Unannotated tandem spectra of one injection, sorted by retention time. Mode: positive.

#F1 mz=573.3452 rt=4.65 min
**VS [>50%]** 573.3425
**M [4-15%]** 133.0834,571.3642
**W [<4%]** 85.0965,89.0552,121.0612,124.0764,131.0664,144.0734,155.0968,165.0905,177.1092,199.1224,210.1184,221.1371,247.2039,291.2313,562.3510,562.8531,570.3333,570.8591,571.0028

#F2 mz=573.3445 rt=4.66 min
**VS [>50%]** 573.3431
**M [4-15%]** 133.0827,570.8661,571.3640
**W [<4%]** 85.0973,89.0549,121.0616,155.0966,177.1101,199.1242,221.1375,243.1513,247.2066,265.1669,291.2331,499.2855,562.3508,562.8528,563.3506,570.3360,570.6671,571.0052

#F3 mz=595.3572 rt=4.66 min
**VS [>50%]** 595.3555
**M [4-15%]** 177.1099,592.8741,593.3804
**W [<4%]** 85.0951,89.0554,121.0618,133.0824,155.0961,165.0878,188.1006,199.1244,209.1111,221.1367,243.1504,247.2032,254.1403,291.2315,521.2901,584.3594,584.8668,592.3445

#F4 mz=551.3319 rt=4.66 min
**VS [>50%]** 551.3302
**W [<4%]** 85.0965,89.0548,121.0607,133.0830,144.0712,155.0977,165.0870,175.0963,177.1114,199.1248,210.1155,221.1351,247.2030,254.1402,291.2323,477.2695,540.3369,540.8371,548.3240,548.8397,549.3491

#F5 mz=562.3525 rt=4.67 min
**VS [>50%]** 89.0555,133.0805,144.0747,166.0882,291.2300,559.3221,559.8207,560.3283
**S [15-50%]** 165.0876,177.1114,188.0988,199.1272,210.1167,232.1333,247.2053,254.1437,311.2000,333.2137,407.2028,451.2294,495.2554,497.3124

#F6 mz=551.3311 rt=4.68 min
**VS [>50%]** 551.3293
**M [4-15%]** 133.0822,548.8542
**W [<4%]** 85.0964,89.0552,121.0615,144.0741,155.0945,165.0879,177.1102,199.1250,210.1131,221.1350,243.1483,247.2040,291.2294,292.2361,477.7671,540.3382,540.8411,548.3192,549.3521

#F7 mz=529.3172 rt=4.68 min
**VS [>50%]** 529.3165
**M [4-15%]** 133.0816
**W [<4%]** 85.0968,89.0539,102.0636,121.0610,127.1436,131.0674,155.0952,165.0884,166.0876,177.1098,221.1372,247.2034,291.2288,518.3264,518.8298,526.3075,526.6451,526.8156,526.9696,527.3308

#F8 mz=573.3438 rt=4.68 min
**VS [>50%]** 573.3440
**M [4-15%]** 133.0849,570.6689,570.8596,571.0000,571.3378
**W [<4%]** 85.0973,89.0549,127.1433,155.0950,165.0922,177.1091,221.1393,247.2034,254.1418,265.1657,291.2309,499.2870,562.3488,562.8558,570.2178,570.3318

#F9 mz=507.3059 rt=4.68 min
**VS [>50%]** 507.3026
**M [4-15%]** 133.0831
**W [<4%]** 85.0981,87.0396,89.0543,121.0609,124.0751,155.0990,165.0859,177.1103,199.1245,221.1350,247.2042,291.2292,339.2897,433.2365,458.1623,496.3157,496.8214,504.2982,504.7967,505.3092

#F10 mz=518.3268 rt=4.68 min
**VS [>50%]** 89.0538,133.0807,166.0880,247.2029
**S [15-50%]** 85.0987,121.0599,144.0747,165.0907,177.1075,209.1128,210.1161,232.1295,291.2356,363.1775,407.2018,451.2290,493.2775,495.2567,515.1817,515.2991,515.3717,515.7933

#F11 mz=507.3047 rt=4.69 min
**VS [>50%]** 507.3040
**M [4-15%]** 133.0819
**W [<4%]** 85.0965,87.0396,89.0538,121.0593,124.0746,127.1443,147.0790,165.0875,177.1091,221.1341,232.1318,247.2056,291.2316,339.2932,433.2434,496.3108,504.2965,504.8053,505.2997,505.3412

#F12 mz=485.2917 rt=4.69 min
**VS [>50%]** 485.2901
**M [4-15%]** 133.0821
**W [<4%]** 85.0985,89.0556,121.0614,124.0785,146.0902,165.0871,168.1048,177.1073,190.1200,199.1218,247.2079,327.2049,401.1660,437.1850,460.2777,482.2818,482.7846,482.8226,483.2855,483.3398

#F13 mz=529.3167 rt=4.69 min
**VS [>50%]** 529.3169
**M [4-15%]** 89.0556,133.0821,177.1094,526.6487,526.9757,527.3124
**W [<4%]** 85.0960,121.0613,147.0764,199.1243,232.1478,235.1357,247.2108,289.1904,291.2364,408.2103,415.2885,451.2246,518.3364,526.3114,526.8165

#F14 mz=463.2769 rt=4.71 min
**VS [>50%]** 463.2776
**M [4-15%]** 89.0554,121.0625
**W [<4%]** 85.0937,87.0381,133.0822,177.1129,190.1210,199.1272,233.1252,247.2029,251.1875,283.0421,304.2009,311.2008,397.3141,425.3208,460.2792,460.3377,460.6894,460.7762,461.2703

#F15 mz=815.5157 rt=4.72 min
**VS [>50%]** 815.5129
**W [<4%]** 89.0556,165.0921,177.1123,215.0895,244.1141,247.2036,364.6572,461.2650,500.2370,504.3195,520.3691,558.9230,595.3296,600.6870,729.3986,793.3428,811.5621,812.0110,812.4038,812.4898,813.5623

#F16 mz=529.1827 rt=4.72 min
**VS [>50%]** 529.1827
**S [15-50%]** 526.6417,526.9783,527.3036
**M [4-15%]** 89.0542,121.0591,165.0874,166.0845,177.1071,233.0746,234.0797,526.3172,527.6451
**W [<4%]** 117.0885,133.0842,188.1058,221.1342,232.1324,247.2084,351.2153,455.7648,525.2985

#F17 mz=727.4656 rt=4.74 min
**VS [>50%]** 727.4594
**W [<4%]** 85.0963,89.0509,113.1361,127.1411,133.0821,215.0878,232.1311,260.1413,419.2670,429.1948,433.2766,536.1849,608.5411,641.3552,694.0849,711.4689,723.4858,723.9506,724.4450,724.5112,725.4522

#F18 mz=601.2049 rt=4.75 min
**VS [>50%]** 601.2042
**M [4-15%]** 233.0782,381.0930
**W [<4%]** 146.0945,199.1197,209.1124,221.1348,261.1133,295.2478,323.1827,341.3060,365.1552,477.3033,479.1696,480.1231,480.1766,544.3380,596.3835,597.3804,598.3948,598.6822,599.3580

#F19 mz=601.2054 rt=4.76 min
**VS [>50%]** 601.2057
**M [4-15%]** 381.0952
**W [<4%]** 89.0542,131.0647,133.0826,166.0882,175.0910,233.0773,234.0803,341.3008,362.2340,382.0977,479.1672,480.1682,579.5069,591.3712,598.3799,599.3759

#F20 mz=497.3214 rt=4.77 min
**VS [>50%]** 497.3199
**M [4-15%]** 85.0972,89.0529,133.0830,232.1259,494.8448,495.2982
**W [<4%]** 88.0309,166.0894,177.1149,241.2083,301.7233,327.2942,333.2483,338.4203,384.2974,406.2332,459.3862,486.3245,488.3980,494.2570,494.3071

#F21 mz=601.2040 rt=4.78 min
**VS [>50%]** 601.2049
**M [4-15%]** 283.2614,381.0920
**W [<4%]** 177.1072,233.0770,261.2173,265.2520,284.2650,319.2179,341.3067,382.0982,479.1681,598.3375,598.3858

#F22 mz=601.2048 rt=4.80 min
**VS [>50%]** 601.2041
**M [4-15%]** 233.0771,341.3051,381.0905
**W [<4%]** 89.0559,133.0831,165.0877,190.1232,232.1427,243.1494,248.2452,309.1990,319.2243,382.1063,451.2297,479.1678,480.1683,544.3354,587.9663,592.3691,598.3972,599.3610

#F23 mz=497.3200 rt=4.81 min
**VS [>50%]** 497.3192
**M [4-15%]** 133.0828
**W [<4%]** 85.0982,89.0560,98.9792,111.0692,155.0073,155.0990,166.0900,177.1108,210.1129,229.0442,247.0580,327.2889,395.2255,396.2213,486.3285,494.3118,494.3465,494.8133,495.3210,495.3546

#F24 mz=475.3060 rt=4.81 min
**VS [>50%]** 475.3058
**M [4-15%]** 473.3433
**W [<4%]** 85.0948,89.0564,133.0834,154.0868,155.0966,177.1120,365.2722,373.2163,373.7107,413.3545,429.2582,433.0662,454.1719,454.3572,455.3523,464.3111,472.1762,472.2987,472.7989,472.8441

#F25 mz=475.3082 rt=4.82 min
**VS [>50%]** 475.3062
**M [4-15%]** 473.3411
**W [<4%]** 85.0954,87.0378,89.0542,127.1430,133.0808,154.0852,155.0999,177.1125,351.2043,373.2153,385.2478,449.1614,454.1648,455.1776,464.3116,464.8188,472.1778,472.2956,472.7992,473.2961

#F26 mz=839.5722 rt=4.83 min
**VS [>50%]** 839.5704
**W [<4%]** 133.0836,221.1315,343.7160,818.5792,835.6218,836.6221,837.5636,837.6975

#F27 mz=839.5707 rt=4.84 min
**VS [>50%]** 839.5700
**W [<4%]** 835.6216,836.6290,837.5501

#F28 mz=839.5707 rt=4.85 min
**VS [>50%]** 839.5707
**W [<4%]** 835.6062,836.6251,837.5543

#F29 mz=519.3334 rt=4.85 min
**VS [>50%]** 519.3328
**M [4-15%]** 517.3752
**W [<4%]** 85.0956,89.0587,133.0848,155.0977,166.0897,177.1088,188.0990,210.1149,221.1392,232.1289,276.1552,417.2356,431.1567,472.1780,474.1815,474.2218,516.3182,516.3445,516.8273,517.2771

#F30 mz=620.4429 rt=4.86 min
**VS [>50%]** 620.4433
**M [4-15%]** 540.0027,617.4232
**W [<4%]** 477.9874,558.0082,618.4238

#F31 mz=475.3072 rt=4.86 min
**VS [>50%]** 475.3057
**M [4-15%]** 133.0827
**W [<4%]** 89.0548,90.0598,102.0629,113.1285,124.0763,155.0975,166.0874,177.1118,178.1147,199.0943,221.1388,255.1405,373.2221,449.1671,454.1678,464.3112,464.8147,472.3070,472.7973,473.3274

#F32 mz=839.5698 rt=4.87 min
**VS [>50%]** 839.5711
**W [<4%]** 835.6185,836.6183,837.5664

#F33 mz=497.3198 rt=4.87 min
**VS [>50%]** 497.3201
**W [<4%]** 80.0489,87.0384,89.0550,111.1131,113.1283,124.0781,133.0813,155.0030,155.0975,166.0869,173.0173,177.1032,178.1102,188.1002,229.0459,395.2373,486.8333,487.3486,494.3103,494.8366,495.3127

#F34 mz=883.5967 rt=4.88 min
**VS [>50%]** 883.5965
**W [<4%]** 862.6126,879.6431,880.6435

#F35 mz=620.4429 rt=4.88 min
**VS [>50%]** 620.4429
**M [4-15%]** 321.2402,540.0037
**W [<4%]** 475.9932,477.9889

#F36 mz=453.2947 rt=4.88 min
**VS [>50%]** 453.2934
**M [4-15%]** 89.0544,133.0810
**W [<4%]** 85.0957,99.1109,113.1294,134.0871,146.0931,155.0963,177.1120,188.0995,221.1401,351.1986,362.7261,442.2997,450.2909,450.7868

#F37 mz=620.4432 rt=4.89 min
**VS [>50%]** 620.4422
**W [<4%]** 321.2389,477.9895,540.0065

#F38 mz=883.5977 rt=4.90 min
**VS [>50%]** 883.5955
**W [<4%]** 879.6497,880.6442,881.5818,881.6359

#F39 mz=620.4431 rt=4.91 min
**VS [>50%]** 620.4422
**W [<4%]** 540.0031

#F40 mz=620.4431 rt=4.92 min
**VS [>50%]** 620.4429
**W [<4%]** 540.0052,558.0129

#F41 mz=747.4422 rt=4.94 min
**VS [>50%]** 445.2322
**S [15-50%]** 446.2361
**M [4-15%]** 447.2381
**W [<4%]** 89.0559,133.0825,177.1115,259.0327,389.1706,729.5389

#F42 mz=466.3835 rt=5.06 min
**VS [>50%]** 89.0545,133.0820,283.1734
**S [15-50%]** 85.0969,177.1092,183.2116,466.3811
**M [4-15%]** 99.1120,113.1290,127.1445,134.0876,135.0909,151.0926,162.0461,178.1132,195.1245,221.1384,227.2366,239.1517,271.2642,284.1750,377.3346

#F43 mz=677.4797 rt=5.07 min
**VS [>50%]** 677.4814
**M [4-15%]** 337.0986,365.1336,675.4666
**W [<4%]** 102.0640,183.0398,211.1340,221.1374,259.0896,293.1096,305.2931,321.2477,338.1078,342.2029,366.1316,460.6706,481.2892,487.2634,513.3980,674.4076,674.4362,674.5130

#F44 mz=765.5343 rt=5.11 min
**VS [>50%]** 765.5321
**S [15-50%]** 451.2679
**M [4-15%]** 452.2759
**W [<4%]** 133.0782,227.0919,309.1093,319.0562,337.0737,337.0986,338.1046,365.1436,455.2943,551.2939,648.3999,729.4075,761.4658,761.9750,762.3693,762.4761,762.5742,763.4465,763.4884

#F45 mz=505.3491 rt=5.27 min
**VS [>50%]** 505.3495
**S [15-50%]** 502.3783
**M [4-15%]** 201.0762,485.4116,496.1696,503.3352,503.3805
**W [<4%]** 117.0923,175.1424,195.1426,199.1121,225.1157,227.1270,233.1182,337.1637,365.1429,398.1571,458.1827,466.3615,467.3452,502.3253,502.8891

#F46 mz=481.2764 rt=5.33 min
**VS [>50%]** 481.2765
**S [15-50%]** 443.3452,479.2674
**M [4-15%]** 87.0410,99.1136,133.0829,137.1350,149.1270,151.1022,175.0138,197.2209,207.0768,221.1229,225.1718,315.1300,385.1898,401.3379,425.3349,444.1173,444.3515,478.1669,479.3506

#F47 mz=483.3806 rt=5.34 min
**VS [>50%]** 483.3877
**S [15-50%]** 481.2808
**M [4-15%]** 123.1134,152.0829,286.1805,481.3546
**W [<4%]** 113.1278,139.0751,154.9873,165.0706,211.1356,268.0208,273.1804,348.1960,436.3064,439.8334,443.1341,449.1294,462.3571,480.2512,480.3359,481.8250

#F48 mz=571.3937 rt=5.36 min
**VS [>50%]** 569.3948
**S [15-50%]** 115.0704
**M [4-15%]** 99.1116,155.1060,164.9799,175.1278,185.1154,192.0823,197.1084,225.1146,245.1694,276.1205,307.1370,313.2033,362.1680,365.1255,402.2255,421.2393,436.2383,553.4185,563.8307,568.4204

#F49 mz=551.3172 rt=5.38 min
**VS [>50%]** 551.3217
**M [4-15%]** 549.3504
**W [<4%]** 133.0866,173.0161,185.0745,193.1166,222.1279,261.1071,299.2633,319.2003,335.1343,382.1956,394.2061,429.2800,449.2570,451.2624,477.2469,487.3063,491.3130,495.2520,514.3138,531.4399

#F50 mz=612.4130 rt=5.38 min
**VS [>50%]** 612.4136
**S [15-50%]** 411.3607,609.3384,609.4111
**M [4-15%]** 117.0891,149.0585,161.1458,215.1957,269.1380,329.2122,331.2126,337.0975,377.2827,393.3525,417.2378,467.2692,515.2612,551.3260,553.3756,586.2183,609.8809,610.4500

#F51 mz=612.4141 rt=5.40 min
**VS [>50%]** 612.4113
**S [15-50%]** 609.4122
**M [4-15%]** 133.0855,135.1151,144.0641,145.0962,175.1280,207.0654,239.1166,273.1823,283.2518,284.1801,295.0031,326.3006,360.3053,435.3294,551.3374,609.3186,609.3547,610.2684,610.3231,610.4117

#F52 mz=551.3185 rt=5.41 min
**VS [>50%]** 551.3189
**M [4-15%]** 549.2997,549.3357
**W [<4%]** 133.0861,149.0582,165.1111,265.2454,267.2304,274.1557,294.1331,305.6835,419.1674,477.2382,479.2570,479.3284,491.3817,533.3654,548.0444,548.3737,548.4409,548.6015,549.1601

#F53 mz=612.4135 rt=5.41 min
**VS [>50%]** 612.4108
**M [4-15%]** 244.1653,283.2671,284.2661,476.7987,591.3363,609.3302,609.4131,610.3635,610.4036
**W [<4%]** 99.0746,126.0528,171.0904,263.1420,276.0906,279.2263,323.2173,383.1946,412.3621,577.3989,592.0598,610.4744

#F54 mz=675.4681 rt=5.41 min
**VS [>50%]** 675.4652
**S [15-50%]** 365.1395,673.4892
**M [4-15%]** 155.0958,235.1417,288.2226,297.2380,307.2216,337.1013,366.1381,467.7029,470.3349,488.3787,496.4200,515.3907,609.4021,672.3950,672.4724,673.2987,673.3949,673.4387
**W [<4%]** 193.1258

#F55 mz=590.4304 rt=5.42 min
**VS [>50%]** 137.1027,175.1316,587.4141
**S [15-50%]** 87.0403,108.0812,115.0726,117.0857,166.1246,233.1755,588.4079,588.4490
**M [4-15%]** 99.0745,118.0883,187.1350,234.1798,287.0432,367.2675,407.2967,587.0388,587.5320,588.3549,590.4254

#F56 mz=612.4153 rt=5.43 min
**VS [>50%]** 612.4126
**M [4-15%]** 283.2637,610.4444
**W [<4%]** 117.0861,147.1167,149.0575,151.0731,157.0971,175.1413,215.1452,233.0828,233.1694,273.1964,286.0799,313.1411,360.2357,429.3941,493.2373,533.3306,609.0070,609.3458,609.4084

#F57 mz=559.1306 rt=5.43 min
**VS [>50%]** 559.1313
**M [4-15%]** 225.0596,355.0624
**W [<4%]** 89.0581,89.0856,115.0734,175.1324,209.1520,223.0625,224.0599,249.1831,337.2449,341.1906,354.2730,372.1090,373.0998,374.0999,384.3261,530.6700,556.3959,557.3235,557.3802

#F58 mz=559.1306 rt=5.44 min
**VS [>50%]** 559.1290
**S [15-50%]** 207.1352,301.2075,373.0932,437.8840
**M [4-15%]** 165.0879,173.1162,200.1230,203.1231,207.0997,224.0611,249.1488,266.0229,281.0511,298.1397,309.1310,315.2723,355.0780,369.1763,556.3611,557.3494,557.4149

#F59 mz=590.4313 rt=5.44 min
**VS [>50%]** 108.0823,587.4122
**S [15-50%]** 117.0867,157.1188,175.1331,233.1747,588.4200
**M [4-15%]** 115.0648,137.1012,167.1368,195.1443,204.1470,224.1646,284.9870,291.1614,291.2200,367.2688,377.3344,425.3085,587.3322,587.5463,588.5376

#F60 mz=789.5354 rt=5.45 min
**VS [>50%]** 789.5328
**M [4-15%]** 337.1047,785.5616,787.5479
**W [<4%]** 163.9061,177.1082,211.1405,255.0806,309.2907,338.0494,379.1715,411.1458,477.2798,485.3624,592.4815,675.4665,713.5119,770.6176,785.5020,786.5353,786.5817,787.4792

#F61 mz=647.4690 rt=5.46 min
**VS [>50%]** 647.4704
**S [15-50%]** 337.1033
**M [4-15%]** 338.1024,644.4565,645.4216,645.4512
**W [<4%]** 124.0644,209.1291,277.1292,319.2651,337.2577,338.1272,404.8091,405.2088,517.2960,544.8032,547.2852,594.7560,623.3320,643.4848,644.4199,645.5793

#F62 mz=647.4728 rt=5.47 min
**VS [>50%]** 337.1050,647.4683
**S [15-50%]** 645.3785,645.4505
**M [4-15%]** 211.1447,249.1820,260.2455,282.1942,327.2483,332.1014,338.1080,349.1875,373.2016,389.2736,445.7674,452.3781,593.2489,612.3189,621.8895,634.4432,641.8874,644.4352

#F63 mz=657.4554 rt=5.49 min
**VS [>50%]** 657.4591
**M [4-15%]** 654.4537
**W [<4%]** 119.0278,171.1060,189.1075,211.1318,251.0111,314.8159,323.1942,490.7961,504.4419,590.2450,628.2963,636.4642,639.4201,640.5222,643.4579,653.3026,654.3768,655.3577,655.4144,655.4822

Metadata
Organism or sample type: Homo sapiens
Acquired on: maXis
Study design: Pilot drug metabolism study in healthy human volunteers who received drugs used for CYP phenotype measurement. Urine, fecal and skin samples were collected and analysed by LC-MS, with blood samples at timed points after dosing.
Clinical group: healthy
Material: feces
Data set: DrugMetabolism
Repository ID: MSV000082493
